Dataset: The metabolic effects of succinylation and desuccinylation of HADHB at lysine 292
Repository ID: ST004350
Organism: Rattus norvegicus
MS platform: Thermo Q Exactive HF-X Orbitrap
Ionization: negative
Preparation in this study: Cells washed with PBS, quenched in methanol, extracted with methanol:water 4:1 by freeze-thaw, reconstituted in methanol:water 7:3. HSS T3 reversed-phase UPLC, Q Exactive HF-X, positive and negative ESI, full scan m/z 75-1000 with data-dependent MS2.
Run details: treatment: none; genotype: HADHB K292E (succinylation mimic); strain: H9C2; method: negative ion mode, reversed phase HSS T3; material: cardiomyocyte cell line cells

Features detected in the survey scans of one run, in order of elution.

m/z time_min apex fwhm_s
675.0725 7.43 5.3e5 22
601.2427 7.43 5.2e5 8
131.0352 7.45 6.1e6 3
130.0401 7.45 4.2e6 3
157.0512 7.45 3.1e6 2
172.0619 7.45 3.0e6 4
92.0242 7.45 2.8e6 2
186.0775 7.45 2.8e6 4
118.0397 7.45 2.3e6 5
171.0666 7.45 2.1e6 3
163.0616 7.45 2.0e6 5
132.0555 7.45 1.9e6 5
121.0506 7.45 1.9e6 4
134.0349 7.45 1.8e6 5
122.0350 7.45 1.4e6 3
91.0293 7.45 1.3e6 6
198.0780 7.45 1.3e6 13
599.2466 7.45 8.7e5 5
173.0458 7.45 8.0e5 10
635.2037 7.45 7.0e5 4
133.0508 7.46 3.5e6 5
120.0554 7.46 2.2e6 8
147.0667 7.46 2.1e6 5
205.0729 7.46 1.5e6 5
159.0664 7.46 1.4e6 5
124.0505 7.46 1.1e6 5
633.2085 7.46 9.6e5 7
450.9935 7.46 4.8e5 13
351.1645 7.47 3.2e6 8
436.9714 7.47 2.5e6 14
461.0126 7.47 2.0e6 11
647.1077 7.47 1.5e6 5
409.1720 7.47 1.0e6 4
465.9816 7.47 8.3e5 6
448.9951 7.47 8.1e5 11
467.9812 7.47 7.2e5 15
650.1033 7.47 6.8e5 4
280.8138 7.47 5.9e5 5
385.2518 7.48 4.9e6 7
309.2432 7.48 1.2e6 8
91.0210 7.48 1.0e6 8
377.1816 7.48 9.6e5 8
487.1578 7.48 8.2e5 23
439.9716 7.48 8.0e5 15
586.0200 7.48 6.2e5 15
75.8071 7.50 2.2e6 4
75.8099 7.50 1.5e6 4
381.2318 7.50 1.4e6 11
381.1964 7.50 1.3e6 4
707.2283 7.50 1.0e6 4
431.0975 7.50 7.1e5 24
76.0582 7.50 6.1e5 3
349.2387 7.50 6.0e5 5
358.2426 7.51 3.7e6 5
313.0792 7.51 3.1e6 8
415.2633 7.51 1.5e6 4
296.2054 7.51 9.4e5 3
505.1702 7.51 8.0e5 20
315.0752 7.51 5.7e5 5
363.1845 7.51 5.5e5 9
434.0217 7.51 5.0e5 11
314.0776 7.52 7.8e5 8
299.2219 7.52 6.3e5 8
299.0437 7.52 5.1e5 17
131.0351 7.54 6.1e6 3
90.0086 7.54 2.8e6 3
157.0511 7.54 2.1e6 3
121.0507 7.54 1.5e6 3
155.0349 7.54 7.0e5 5
265.2167 7.54 4.9e5 14
351.2646 7.54 4.9e5 8
403.0093 7.55 3.1e6 14
347.2246 7.55 1.8e6 20
355.2841 7.55 1.0e6 5
444.9572 7.55 9.1e5 14
432.0247 7.55 8.6e5 11
472.9272 7.55 7.8e5 20
476.9214 7.55 6.2e5 23
597.2507 7.55 5.4e5 8
405.0081 7.56 6.3e6 10
440.9646 7.56 5.2e6 13
438.9684 7.56 5.2e6 13
427.0523 7.56 4.5e6 10
409.0009 7.56 2.8e6 9
321.2090 7.56 1.5e6 11
433.0465 7.56 1.4e6 10
474.9262 7.56 1.1e6 18
425.2584 7.56 6.7e5 7
409.2045 7.56 6.5e5 3
393.2142 7.56 5.9e5 4
463.0114 7.57 4.4e6 11
353.1997 7.57 2.3e6 7
311.2948 7.57 1.4e6 5
771.5214 7.57 1.0e6 4
443.2240 7.57 9.5e5 5
498.9688 7.57 6.5e5 5
400.9938 7.57 4.9e5 13
83.0242 7.59 6.1e6 4
291.2319 7.59 5.0e6 4
363.2218 7.59 2.6e6 11
467.0056 7.59 1.4e6 11
384.2583 7.59 1.0e6 5
271.2092 7.59 9.8e5 10
476.3042 7.59 4.9e5 8
439.3047 7.60 2.2e6 3
415.3065 7.61 1.6e6 3
415.2610 7.61 1.5e6 4
609.5098 7.61 1.1e6 6
406.2754 7.61 1.1e6 4
452.9837 7.61 7.0e5 15
381.3721 7.61 5.3e5 11
361.2421 7.62 3.5e6 17
172.0619 7.62 2.7e6 4
121.0507 7.62 1.9e6 5
237.0900 7.62 1.1e6 3
295.2280 7.64 3.6e6 5
285.2428 7.64 1.9e6 8
766.5436 7.64 1.6e6 8
294.1828 7.64 1.3e6 6
776.5614 7.64 1.2e6 18
760.5288 7.64 7.8e5 7
734.5132 7.64 6.6e5 8
721.5029 7.64 5.7e5 8
571.4931 7.65 4.8e6 5
559.4906 7.65 3.8e6 5
751.5484 7.65 2.0e6 5
724.5188 7.65 1.8e6 11
773.5287 7.65 1.4e6 17
537.4865 7.65 1.2e6 9
700.5217 7.65 1.0e6 13
790.5443 7.65 9.1e5 15
716.5251 7.65 8.0e5 24
593.3064 7.65 7.1e5 4
698.5135 7.65 6.9e5 5
583.4926 7.65 6.5e5 5
371.0448 7.65 6.1e5 8
726.5432 7.65 5.9e5 14
557.4784 7.66 1.2e6 5
333.2292 7.66 1.0e6 4
335.2260 7.66 9.8e5 12
795.5224 7.66 9.7e5 11
738.5042 7.66 5.2e5 11
311.2584 7.67 2.7e6 4
313.2753 7.67 2.3e6 5
323.2581 7.67 2.3e6 5
279.2688 7.67 1.4e6 4
344.2435 7.67 1.4e6 8
355.2630 7.67 1.1e6 4
283.2268 7.67 1.1e6 5
357.0773 7.67 5.1e5 38
299.2580 7.70 2.9e6 4
300.0261 7.70 1.6e6 7
221.1024 7.70 1.5e6 5
521.0836 7.70 1.0e6 5
411.1528 7.70 8.4e5 4
421.0188 7.70 7.1e5 11
299.0265 7.71 5.7e6 8
325.2735 7.71 2.1e6 5
379.1987 7.71 1.6e6 10
356.2269 7.71 1.1e6 8
365.2816 7.71 8.7e5 4
419.0205 7.71 7.7e5 23
818.5950 7.71 5.1e5 11
391.2623 7.73 5.8e6 5
306.2529 7.73 4.6e6 5
90.0085 7.73 4.4e6 3
128.0344 7.73 3.8e6 4
135.0298 7.73 1.8e6 4
341.2697 7.73 1.5e6 9
384.3115 7.73 1.3e6 5
375.1839 7.73 1.1e6 5
112.0506 7.73 1.1e6 7
89.0136 7.73 8.3e5 4
597.5093 7.73 6.1e5 5
330.2284 7.73 5.2e5 10
454.9787 7.73 5.1e5 19
113.0233 7.73 5.1e5 14
133.0507 7.74 6.6e6 3
157.0512 7.74 6.0e6 3
119.0338 7.74 5.8e6 7
172.0618 7.74 5.5e6 3
92.0242 7.74 5.0e6 3
120.0558 7.74 3.9e6 3
186.0772 7.74 3.8e6 6
134.0348 7.74 3.0e6 3
132.0555 7.74 2.6e6 3
159.0670 7.74 2.4e6 3
124.0505 7.74 2.3e6 3
104.0245 7.74 2.1e6 5
158.0465 7.74 2.0e6 5
310.2207 7.74 1.9e6 5
205.0727 7.74 1.9e6 3
93.0082 7.74 1.8e6 3
108.0193 7.74 1.8e6 3
92.0105 7.74 1.8e6 5
121.0285 7.74 1.5e6 14
94.0036 7.74 1.4e6 4
143.0350 7.74 1.3e6 3
134.0590 7.74 1.1e6 2
120.0192 7.74 1.1e6 7
155.0350 7.74 1.1e6 6
171.1384 7.74 1.0e6 7
101.0232 7.74 1.0e6 18
82.0286 7.74 9.5e5 4
171.1013 7.74 9.1e5 4
99.0189 7.74 8.4e5 4
182.0457 7.74 8.4e5 3
159.0301 7.74 8.3e5 3
764.5299 7.74 7.9e5 11
96.0081 7.74 7.1e5 5
95.0240 7.74 6.7e5 5
179.0559 7.74 6.6e5 7
170.0468 7.74 6.4e5 7
150.0297 7.74 6.0e5 5
372.2564 7.74 5.6e5 18
401.2459 7.74 5.5e5 4
284.2679 7.74 5.3e5 11
98.0237 7.74 4.9e5 6
301.0168 7.75 5.9e5 4
91.0205 7.76 1.3e6 4
440.2589 7.76 6.2e5 8
443.0647 7.76 5.9e5 12
353.1819 7.78 5.3e6 5
335.1533 7.78 3.0e6 5
387.1616 7.78 2.8e6 4
307.1218 7.78 2.4e6 5
329.2316 7.78 1.8e6 11
337.2001 7.78 1.1e6 17
551.3268 7.78 9.0e5 5
141.0160 7.78 8.0e5 13
445.0632 7.78 5.0e5 11
91.0208 7.79 4.8e6 4
297.0470 7.79 2.8e6 6
339.3252 7.79 2.0e6 7
167.0367 7.79 1.4e6 6
719.1475 7.79 1.4e6 6
225.0617 7.79 1.1e6 5
573.1093 7.79 1.1e6 4
572.1089 7.79 1.0e6 3
298.0467 7.79 7.6e5 5
149.0089 7.80 4.0e6 6
314.0774 7.80 3.6e6 5
315.0743 7.80 1.9e6 5
166.0390 7.80 1.8e6 6
93.0004 7.80 1.7e6 5
571.1115 7.80 1.6e6 5
133.0507 7.81 6.7e6 3
157.0511 7.81 6.6e6 3
92.0241 7.81 6.1e6 3
172.0618 7.81 5.7e6 3
120.0559 7.81 5.6e6 3
90.0085 7.81 5.3e6 3
118.0397 7.81 5.0e6 3
128.0345 7.81 4.4e6 3
186.0771 7.81 4.0e6 3
147.0666 7.81 4.0e6 5
132.0554 7.81 3.8e6 3
116.0241 7.81 3.6e6 3
171.0667 7.81 3.4e6 8
91.0292 7.81 3.3e6 3
134.0348 7.81 3.2e6 3
213.0887 7.81 3.0e6 4
121.0506 7.81 2.8e6 5
109.0395 7.81 2.8e6 3
159.0670 7.81 2.7e6 4
124.0505 7.81 2.5e6 3
198.0782 7.81 2.2e6 8
122.0352 7.81 2.1e6 3
135.0298 7.81 2.1e6 3
205.0726 7.81 2.1e6 4
108.0193 7.81 1.9e6 3
225.0884 7.81 1.7e6 8
184.0622 7.81 1.7e6 8
105.0445 7.81 1.5e6 4
143.0349 7.81 1.4e6 3
148.0507 7.81 1.4e6 3
93.0082 7.81 1.3e6 3
89.0136 7.81 1.2e6 4
144.0559 7.81 1.2e6 8
112.0506 7.81 1.2e6 4
171.1014 7.81 1.2e6 5
94.0036 7.81 1.1e6 3
169.0512 7.81 1.1e6 4
173.0459 7.81 1.1e6 4
237.0897 7.81 1.1e6 7
161.0452 7.81 1.0e6 3
161.0824 7.81 1.0e6 14
182.0457 7.81 1.0e6 4
149.0459 7.81 1.0e6 8
196.0617 7.81 1.0e6 7
173.0820 7.81 9.9e5 4
199.0727 7.81 9.7e5 6
134.0590 7.81 9.2e5 6
147.0297 7.81 9.0e5 4
134.0462 7.81 8.7e5 24
159.0302 7.81 8.7e5 3
146.0714 7.81 8.5e5 7
175.0615 7.81 8.5e5 5
132.0192 7.81 8.1e5 6
148.0618 7.81 7.8e5 8
187.0731 7.81 7.6e5 3
146.0468 7.81 7.2e5 3
185.0824 7.81 7.1e5 13
250.1440 7.81 7.0e5 12
179.0559 7.81 6.9e5 4
82.0286 7.81 6.8e5 5
138.0187 7.81 6.8e5 24
96.0080 7.81 6.7e5 7
123.0554 7.81 6.2e5 5
110.0349 7.81 6.1e5 7
266.1155 7.81 5.6e5 8
264.0998 7.81 5.2e5 5
233.1534 7.83 6.7e5 9
293.2476 7.84 2.5e6 8
242.1763 7.84 2.1e6 4
365.3411 7.84 2.1e6 6
313.2376 7.84 1.5e6 5
340.2857 7.84 1.3e6 7
157.1225 7.84 1.0e6 5
381.3361 7.84 9.7e5 3
368.3169 7.84 5.1e5 4
577.3452 7.85 7.4e5 4
130.0400 7.87 6.5e6 3
157.0512 7.87 4.8e6 5
133.0507 7.87 4.7e6 3
120.0558 7.87 4.1e6 3
147.0666 7.87 3.4e6 9
91.0292 7.87 2.0e6 4
116.0242 7.87 1.9e6 4
104.0245 7.87 1.2e6 4
211.0728 7.87 1.2e6 7
144.0560 7.87 1.1e6 4
177.0775 7.87 4.9e5 7
150.0660 7.87 4.9e5 5
84.0081 7.88 4.4e6 8
411.1510 7.88 2.2e6 3
407.2481 7.88 1.0e6 5
571.4924 7.88 9.7e5 5
313.2751 7.89 1.2e6 8
301.2374 7.89 9.1e5 8
337.1978 7.89 8.2e5 5
255.2564 7.90 3.5e6 5
323.2577 7.90 2.9e6 5
269.2115 7.90 2.1e6 15
295.2282 7.90 1.9e6 6
797.5259 7.90 8.3e5 8
375.2571 7.90 6.5e5 7
416.2833 7.90 6.4e5 15
390.2678 7.92 5.2e6 24
509.2885 7.92 3.8e6 10
355.1573 7.92 3.1e6 4
446.3307 7.92 2.6e6 10
474.3605 7.92 2.5e6 9
795.5107 7.92 1.8e6 10
309.2430 7.92 1.7e6 5
472.3476 7.92 1.7e6 8
354.2471 7.92 1.3e6 7
720.4949 7.92 1.2e6 7
700.5217 7.92 9.4e5 8
760.5184 7.92 9.2e5 3
279.2689 7.92 9.2e5 3
329.2682 7.92 8.8e5 6
401.2705 7.92 7.7e5 8
465.3043 7.92 7.4e5 16
543.4077 7.92 6.8e5 16
817.5023 7.92 6.7e5 10
593.3060 7.92 6.7e5 5
777.5623 7.92 6.6e5 8
256.3058 7.92 6.4e5 5
314.2514 7.92 5.2e5 7
383.3521 7.92 5.2e5 11
357.0766 7.92 5.0e5 8
448.2739 7.92 5.0e5 5
315.2539 7.93 3.7e6 6
291.2100 7.93 3.0e6 5
337.3114 7.93 2.1e6 5
356.2631 7.93 1.7e6 9
721.1285 7.93 1.3e6 8
339.2889 7.93 1.3e6 4
724.5273 7.93 1.1e6 9
369.3016 7.93 8.8e5 4
736.5260 7.93 8.0e5 8
283.1112 7.93 7.4e5 14
738.5042 7.93 5.4e5 6
174.0221 7.93 5.0e5 8
269.2491 7.94 3.7e6 5
337.2751 7.94 2.0e6 6
611.5263 7.94 1.5e6 5
301.0149 7.94 1.1e6 11
327.2886 7.94 8.5e5 3
602.4792 7.94 5.7e5 8
489.2783 7.95 4.0e6 15
349.2510 7.95 3.6e6 3
391.2618 7.95 2.5e6 4
569.5112 7.95 2.4e6 4
351.2494 7.95 1.3e6 2
373.2954 7.95 1.2e6 5
572.4765 7.95 1.1e6 10
363.2212 7.95 9.6e5 9
447.3348 7.95 9.5e5 8
